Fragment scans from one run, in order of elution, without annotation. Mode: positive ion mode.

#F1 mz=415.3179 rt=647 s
strong (>30%): 415.3192
medium (5-30%): 137.0963 187.1469 395.3669 396.3685 413.3781
weak (<5%): 160.1208 338.3399

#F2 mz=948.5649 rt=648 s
strong (>30%): 948.5667
weak (<5%): 251.1680 401.2272 439.1832 473.2021 503.2403 555.2390 561.2366 573.2553 609.2695 666.2619 946.6855

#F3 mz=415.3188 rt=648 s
strong (>30%): 415.3185
medium (5-30%): 137.0970 177.1335 395.3654 413.3048

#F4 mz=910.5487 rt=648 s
strong (>30%): 906.5768 907.5812 910.5489
medium (5-30%): 461.2338 462.2283 492.2480 505.2738 507.2390 519.2322 520.2474 521.2485 522.2513 535.2499 536.2687 549.2889 594.2764 595.2824 607.2839 608.2913 638.3013 904.5674 905.5734 906.7213 908.5391
weak (<5%): 313.2773 592.2632 609.2922 889.5703

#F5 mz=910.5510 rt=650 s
strong (>30%): 521.2515 522.2498 906.5712 910.5494
medium (5-30%): 460.2197 461.2285 463.2387 494.2578 495.2632 506.2263 507.2270 519.2446 520.2485 523.2573 534.2618 549.2834 575.2537 594.2713 595.2617 607.2867 608.2925 609.2867 610.3016 888.5558 905.5815 906.6683 907.5861 908.5710

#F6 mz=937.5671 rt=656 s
strong (>30%): 554.2524 937.5679
medium (5-30%): 153.0915 493.2218 494.2329 495.2359 504.2540 526.2596 527.2578 539.2286 540.2316 549.2471 553.2469 555.2551 567.2534 582.2825 588.2679 628.2900 639.2704 640.2898 641.2942 669.3009 670.2917 737.3431 920.5610 934.5739 935.5497 935.6667

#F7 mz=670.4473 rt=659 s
strong (>30%): 670.4467
medium (5-30%): 205.0826 412.2470 413.2455 667.4700 668.4145 668.4877
weak (<5%): 119.0873 394.3278 442.2912 443.2918 501.3134 624.4446

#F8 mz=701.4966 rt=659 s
strong (>30%): 701.4954
medium (5-30%): 172.0962 173.1031 253.2172 254.1015 255.0973 255.2175 340.3577 362.2406 698.5403 699.4001 699.4845 699.5463
weak (<5%): 698.4684

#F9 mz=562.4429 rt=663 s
strong (>30%): 562.4427
medium (5-30%): 246.1808 502.4233 559.4291 560.5047
weak (<5%): 306.1987 560.4215

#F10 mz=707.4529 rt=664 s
strong (>30%): 707.4523
medium (5-30%): 155.0695 340.3555 366.3707 367.3787 424.2484 439.1824 441.1942 534.2639 703.4761 704.3800 704.4969 705.4739 705.5184

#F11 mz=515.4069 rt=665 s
strong (>30%): 193.1202 237.1095 515.4076
medium (5-30%): 194.1208
weak (<5%): 238.1167 471.8053

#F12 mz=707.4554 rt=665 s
strong (>30%): 707.4556
medium (5-30%): 340.3592 421.1624 424.2488 439.1830 532.4162 690.4869 704.3899
weak (<5%): 156.1356 441.2705 689.5095 705.4974

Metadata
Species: Cyanobacteria
MS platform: maXis
Study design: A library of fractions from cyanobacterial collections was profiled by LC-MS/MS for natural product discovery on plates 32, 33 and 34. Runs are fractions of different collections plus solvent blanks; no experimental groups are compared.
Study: Cyanobacteria Plate 32 33 34
Keywords: cyanobacterial extracts
